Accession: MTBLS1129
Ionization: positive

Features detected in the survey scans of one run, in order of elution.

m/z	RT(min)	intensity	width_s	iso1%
202.040	0.42	3.7e3	3	-
172.957	0.42	2.8e3	3	-
254.011	0.42	2.6e3	3	-
270.959	0.42	3.7e3	2	-
170.034	0.43	2.7e3	7	-
204.998	0.43	7.8e3	7	-
229.155	0.43	3.7e3	4	-
112.007	0.44	3.1e3	6	-
139.532	0.44	2.9e3	8	-
130.526	0.44	2.6e3	7	-
233.915	0.44	2.4e3	8	-
151.037	0.44	2.3e3	9	-
261.911	0.44	2.1e3	7	-
265.023	0.46	7.1e3	3	-
236.999	0.46	3.1e3	3	-
270.955	0.47	3.4e3	3	-
232.013	0.48	5.2e3	3	-
169.044	0.48	3.5e3	5	-
172.977	0.48	2.6e3	3	-
330.075	0.48	3.7e3	4	-
156.043	0.49	3.9e3	6	-
112.979	0.49	3.0e3	7	-
310.093	0.49	2.2e3	4	-
165.049	0.49	2.4e3	11	-
363.001	0.50	2.1e3	4	-
159.969	0.51	1.0e4	6	-
123.040	0.51	5.7e3	6	-
167.014	0.51	4.9e3	8	-
255.945	0.51	3.8e3	5	-
646.046	0.51	3.7e3	5	-
347.029	0.51	2.8e3	2	-
185.023	0.51	5.7e3	4	-
257.979	0.51	3.2e3	5	-
108.537	0.51	3.0e3	6	-
325.925	0.51	2.3e3	6	-
187.058	0.52	6.2e3	5	-
146.029	0.52	4.9e3	4	-
140.998	0.52	4.6e3	2	-
255.003	0.52	3.9e3	2	-
220.026	0.52	3.7e3	4	-
192.034	0.52	3.1e3	2	-
145.001	0.52	2.6e3	5	-
131.087	0.52	1.1e4	1	-
77.039	0.52	1.1e4	1	-
280.099	0.52	8.6e3	2	-
88.023	0.52	8.0e3	1	-
345.216	0.52	2.5e3	2	-
277.103	0.53	1.2e4	2	-
203.038	0.53	8.4e3	5	-
160.134	0.53	6.9e3	2	-
246.090	0.53	3.0e3	3	-
190.010	0.53	2.5e3	3	-
182.986	0.53	2.5e3	8	-
339.070	0.53	1.0e4	1	11
202.038	0.53	6.6e3	2	-
173.000	0.53	2.6e3	2	-
653.102	0.53	2.4e3	2	-
136.062	0.54	1.2e4	2	-
196.988	0.54	4.4e3	2	-
515.145	0.54	4.1e3	1	53
263.012	0.54	2.2e3	3	-
112.050	0.54	1.2e4	2	-
186.113	0.54	6.0e3	2	-
279.092	0.54	5.3e3	20	-
386.240	0.54	3.6e3	2	-
596.170	0.54	3.1e3	2	44
304.160	0.54	2.6e3	2	-
390.234	0.54	2.5e3	2	-
371.114	0.54	2.5e3	1	-
263.015	0.54	2.3e3	2	-
421.043	0.54	2.3e3	2	-
303.202	0.54	2.3e3	2	-
370.050	0.54	2.3e3	1	-
364.064	0.55	1.2e4	2	-
324.062	0.55	7.7e3	3	-
362.009	0.55	5.4e3	5	24
192.159	0.55	3.6e3	2	-
184.072	0.55	3.4e3	3	-
368.991	0.55	3.1e3	2	-
223.008	0.55	2.6e3	2	-
244.971	0.55	2.5e3	2	-
254.004	0.55	2.1e3	3	-
110.009	0.55	1.3e4	10	-
152.003	0.55	1.3e4	2	-
226.961	0.55	1.1e4	3	-
201.006	0.55	1.1e4	2	-
278.054	0.55	1.1e4	2	-
110.976	0.55	9.1e3	2	-
136.024	0.55	7.1e3	2	-
231.082	0.55	3.3e3	3	-
459.010	0.55	2.9e3	2	-
249.049	0.55	2.6e3	3	-
353.013	0.55	2.3e3	2	-
354.942	0.55	2.1e3	3	-
234.028	0.56	9.7e3	3	-
139.018	0.56	8.6e3	8	-
154.990	0.56	7.6e3	151	-
393.003	0.56	6.5e3	2	-
297.014	0.56	6.0e3	2	-
167.510	0.56	5.9e3	3	-
154.036	0.56	4.2e3	3	-
365.006	0.56	4.0e3	3	-
229.049	0.56	3.5e3	2	-
377.024	0.56	3.3e3	3	29
172.046	0.56	2.9e3	2	-
316.991	0.56	2.8e3	2	-
424.995	0.56	2.6e3	2	-
266.020	0.56	2.5e3	4	-
183.008	0.56	2.3e3	2	-
206.033	0.56	6.9e3	3	-
145.051	0.56	6.0e3	2	-
374.203	0.56	5.2e3	2	18
158.506	0.56	4.9e3	3	-
290.135	0.56	2.8e3	2	-
406.036	0.56	2.2e3	3	-
302.970	0.57	8.7e3	3	-
320.981	0.57	2.8e3	3	-
265.023	0.57	1.3e4	3	-
271.687	0.57	3.5e3	3	-
96.046	0.57	2.7e3	3	-
135.028	0.58	2.9e3	3	-
331.069	0.59	2.2e3	3	-
444.009	0.59	9.2e3	3	13
324.046	0.59	9.0e3	2	-
233.059	0.59	8.1e3	3	-
291.068	0.59	3.1e3	3	-
300.013	0.59	3.0e3	2	-
617.994	0.59	2.4e3	3	-
290.079	0.59	2.4e3	2	-
328.536	0.60	1.2e4	2	30
173.523	0.60	8.9e3	3	7
653.123	0.60	4.5e3	2	-
320.546	0.60	3.3e3	2	-
260.516	0.60	3.2e3	3	-
269.522	0.60	3.0e3	3	-
466.098	0.60	2.6e3	2	-
374.026	0.60	1.2e4	2	13
295.063	0.60	1.0e4	3	-
117.520	0.60	7.9e3	3	-
236.973	0.60	7.7e3	3	-
311.032	0.60	7.1e3	2	-
156.020	0.60	5.6e3	2	-
239.013	0.60	5.0e3	4	-
120.021	0.60	4.1e3	3	-
341.061	0.60	2.7e3	2	-
94.040	0.60	2.3e3	3	-
327.002	0.60	2.2e3	2	-
272.967	0.61	1.2e4	3	-
409.002	0.61	7.5e3	2	-
108.514	0.61	3.6e3	2	-
126.524	0.61	3.3e3	3	-
350.958	0.61	3.0e3	3	-
280.037	0.61	2.2e3	2	-
297.028	0.61	2.2e3	4	-
258.946	0.63	4.4e3	7	-
218.980	0.63	2.7e3	8	-
422.028	0.64	2.7e3	6	19
404.014	0.64	2.6e3	4	25
317.978	0.64	2.5e3	3	-
229.155	0.64	5.6e3	4	15
317.984	0.64	2.2e3	5	-
162.008	0.65	3.4e3	4	-
216.089	0.65	2.5e3	3	-
216.086	0.65	2.2e3	2	-
247.044	0.67	3.0e3	8	-
405.208	0.67	1.2e4	3	17
282.119	0.67	6.2e3	3	-
150.077	0.67	2.3e3	3	-
208.063	0.68	5.1e3	3	-
320.946	0.68	3.3e3	4	-
227.035	0.68	3.2e3	2	-
125.517	0.68	2.1e3	4	-
278.020	0.68	2.7e3	3	-
269.529	0.68	2.4e3	3	-
136.062	0.69	1.2e4	4	-
130.050	0.69	1.0e4	4	-
255.003	0.69	5.0e3	10	-
296.032	0.69	3.3e3	4	-
202.519	0.69	2.4e3	5	-
158.154	0.69	2.3e3	4	-
445.053	0.69	2.2e3	4	-
326.056	0.69	2.2e3	10	-
223.032	0.70	6.4e3	5	-
273.041	0.70	5.4e3	3	-
232.013	0.70	4.2e3	3	-
250.093	0.70	3.9e3	5	-
290.135	0.70	3.7e3	4	-
370.051	0.70	2.5e3	4	14
241.156	0.70	6.1e3	5	-
112.979	0.70	2.7e3	9	-
257.059	0.70	2.2e3	3	-
165.048	0.72	3.1e3	12	-
297.063	0.73	3.5e3	3	-
227.066	0.73	2.2e3	4	-
216.089	0.74	2.4e3	8	-
297.058	0.74	3.2e3	5	-
231.910	0.74	2.5e3	7	-
159.968	0.75	1.3e4	77	-
248.149	0.75	8.1e3	7	13
182.986	0.75	2.6e3	13	-
291.964	0.75	2.2e3	12	-
185.559	0.76	3.1e3	25	-
239.966	0.76	2.3e3	3	-
272.933	0.76	2.3e3	9	-
218.980	0.77	2.6e3	6	-
274.965	0.77	2.6e3	6	-
147.989	0.77	2.4e3	12	-
206.048	0.80	9.3e3	5	-
239.969	0.80	2.6e3	5	-
258.130	0.81	3.7e3	11	-
255.000	0.81	3.3e3	2	-
173.001	0.82	3.6e3	46	-
135.031	0.82	2.2e3	8	-
181.025	0.82	6.3e3	4	-
310.000	0.82	2.7e3	10	-
364.066	0.83	8.6e3	7	14
386.045	0.83	2.8e3	8	-
313.052	0.83	8.1e3	6	23
412.981	0.83	3.9e3	6	-
402.010	0.83	3.5e3	9	27
388.067	0.83	3.4e3	6	-
171.535	0.84	1.0e4	6	-
380.996	0.84	3.4e3	7	-
397.009	0.84	2.6e3	2	-
213.510	0.84	2.3e3	7	-
162.530	0.84	5.7e3	5	-
347.039	0.84	5.0e3	5	-
210.020	0.84	3.4e3	6	-
180.541	0.84	3.0e3	6	-
192.007	0.84	2.8e3	6	-
196.988	0.84	2.5e3	6	-
231.085	0.84	2.2e3	3	-
346.020	0.85	5.2e3	6	-
405.058	0.85	2.5e3	6	-
464.097	0.85	5.6e3	3	20
251.084	0.85	4.1e3	5	-
283.024	0.86	8.3e3	5	-
317.997	0.87	6.2e3	4	-
401.103	0.87	5.7e3	3	-
301.075	0.87	2.5e3	9	-
367.998	0.87	2.5e3	5	-
204.063	0.87	7.5e3	4	12
121.064	0.87	3.9e3	4	-
376.128	0.87	3.0e3	5	-
220.023	0.88	7.9e3	19	-
349.987	0.88	5.0e3	5	17
258.133	0.88	3.1e3	3	-
409.022	0.88	2.2e3	5	-
229.049	0.89	2.8e3	3	-
231.910	0.89	2.1e3	3	-
229.052	0.90	2.8e3	2	-
170.013	0.90	2.4e3	3	-
189.007	0.92	5.7e3	3	-
272.960	0.92	2.6e3	2	-
344.060	0.92	5.4e3	5	-
304.065	0.92	2.9e3	5	-
419.059	0.92	2.9e3	6	17
189.521	0.92	2.4e3	6	-
86.097	0.93	9.8e3	3	7
322.076	0.93	6.8e3	5	-
344.057	0.93	5.3e3	6	-
360.026	0.93	4.8e3	6	-
300.005	0.93	3.4e3	4	-
180.517	0.93	2.2e3	6	-
275.090	0.94	3.3e3	2	-
232.930	0.94	4.2e3	2	-
248.149	0.95	5.1e3	7	16
236.992	0.95	2.5e3	3	-
195.962	0.96	4.8e3	59	-
357.080	0.96	2.8e3	19	-
220.026	0.97	8.7e3	3	-
291.964	0.97	2.5e3	6	-
184.004	0.97	2.2e3	23	-
279.910	0.97	2.1e3	10	-
165.047	0.97	4.7e3	56	12
308.958	0.98	2.3e3	3	-
409.197	0.98	2.2e3	4	49
292.083	1.00	4.4e3	4	-
286.030	1.00	2.2e3	2	-
347.149	1.01	7.5e3	2	17
300.006	1.01	7.0e3	4	15
234.065	1.01	6.2e3	3	-
327.057	1.01	5.8e3	2	-
319.152	1.01	5.6e3	2	-
432.239	1.01	4.8e3	2	-
229.087	1.01	4.6e3	3	-
470.187	1.01	4.1e3	2	28
360.182	1.01	3.6e3	3	19
217.059	1.01	3.5e3	4	-
343.066	1.01	2.7e3	4	-
364.138	1.01	2.7e3	2	-
259.114	1.01	2.5e3	3	-
247.096	1.01	2.3e3	4	-
403.103	1.01	2.3e3	3	-
275.094	1.01	8.7e3	4	17
301.143	1.01	7.1e3	2	14
233.046	1.01	5.6e3	4	-
359.042	1.01	5.2e3	4	-
200.076	1.01	4.5e3	3	-
318.019	1.01	3.4e3	3	-
341.033	1.01	2.3e3	4	-
198.943	1.02	1.3e4	2	-
77.039	1.02	9.6e3	1	-
350.836	1.02	7.8e3	2	-
280.097	1.02	7.3e3	2	-
220.876	1.02	6.7e3	2	-
297.925	1.02	6.0e3	2	-
463.200	1.02	2.8e3	1	-
216.951	1.02	2.6e3	43	-
165.981	1.02	2.4e3	3	-
267.056	1.04	2.8e3	4	-
170.066	1.04	5.7e3	5	18
267.059	1.04	2.6e3	3	-
337.040	1.05	3.9e3	4	-
484.116	1.05	7.1e3	4	18
651.105	1.05	5.7e3	5	-
635.134	1.05	2.5e3	6	34
345.030	1.06	1.3e4	4	27
318.069	1.06	4.1e3	3	38
298.570	1.06	2.4e3	5	-
355.074	1.06	2.2e3	4	-
353.016	1.06	2.2e3	4	37
337.045	1.06	4.5e3	4	-
126.989	1.06	2.5e3	28	-
255.000	1.07	3.5e3	3	-
258.133	1.07	3.1e3	5	-
271.920	1.08	2.6e3	8	-
255.003	1.09	3.5e3	14	-
236.992	1.09	2.7e3	2	-
239.969	1.11	3.4e3	4	25
218.974	1.12	2.5e3	6	-
173.929	1.12	2.3e3	77	-
272.933	1.13	3.5e3	10	-
307.908	1.14	2.2e3	39	-
216.086	1.15	2.2e3	3	-
272.936	1.15	3.7e3	1	-
271.154	1.15	3.4e3	2	-
111.010	1.15	2.4e3	69	-
298.043	1.16	4.8e3	31	-
301.075	1.16	2.2e3	22	-
357.077	1.17	3.2e3	19	-
230.889	1.17	2.4e3	103	-
258.133	1.17	2.6e3	4	-
241.995	1.17	2.6e3	12	-
216.089	1.17	2.6e3	7	-
282.907	1.17	2.5e3	8	-
325.919	1.18	2.7e3	24	-
271.920	1.18	2.4e3	3	-
130.967	1.19	9.8e3	81	-
239.969	1.19	3.7e3	9	-
236.989	1.19	2.7e3	3	-
271.916	1.19	2.6e3	4	-
184.002	1.19	3.0e3	13	-
200.995	1.20	2.6e3	78	-
279.910	1.20	2.4e3	3	-
263.928	1.22	2.7e3	12	-
275.987	1.23	2.6e3	4	-
289.926	1.24	5.6e3	61	-
158.962	1.24	4.8e3	25	-
258.133	1.27	2.2e3	7	-
236.992	1.28	2.7e3	11	-
348.070	1.29	5.1e3	5	14
271.920	1.29	2.5e3	3	-
258.130	1.29	2.2e3	6	-
316.052	1.29	3.7e3	79	-
182.985	1.29	2.8e3	60	-
130.017	1.30	3.9e3	72	-
255.945	1.32	9.7e3	15	-
325.921	1.32	2.5e3	4	-
218.151	1.33	8.9e3	24	12
171.992	1.33	3.2e3	87	-
357.080	1.33	3.0e3	10	-
218.974	1.34	2.6e3	8	-
257.979	1.34	1.2e4	12	-
271.913	1.35	2.4e3	2	-
220.169	1.35	2.7e3	21	-
282.907	1.35	2.7e3	13	-
241.995	1.35	2.3e3	4	-
325.916	1.36	2.7e3	7	-
279.907	1.37	2.8e3	18	-
257.975	1.37	1.2e4	8	-
272.933	1.37	4.3e3	15	-
271.916	1.37	2.6e3	3	-
308.956	1.38	3.2e3	21	-
344.875	1.39	2.3e3	49	-
236.986	1.39	2.7e3	6	-
263.928	1.39	2.5e3	8	-
218.974	1.41	2.5e3	20	-
322.054	1.47	4.0e3	8	-
569.152	1.47	2.1e3	7	-
159.027	1.47	1.2e4	8	-
308.046	1.47	8.8e3	8	-
309.043	1.47	5.6e3	8	10
258.130	1.47	3.5e3	7	-
284.099	1.48	7.7e3	6	-
337.066	1.48	2.7e3	4	-
205.021	1.48	2.6e3	6	-
229.152	1.48	3.9e3	6	-
368.052	1.48	2.5e3	6	-
135.030	1.48	2.3e3	6	-
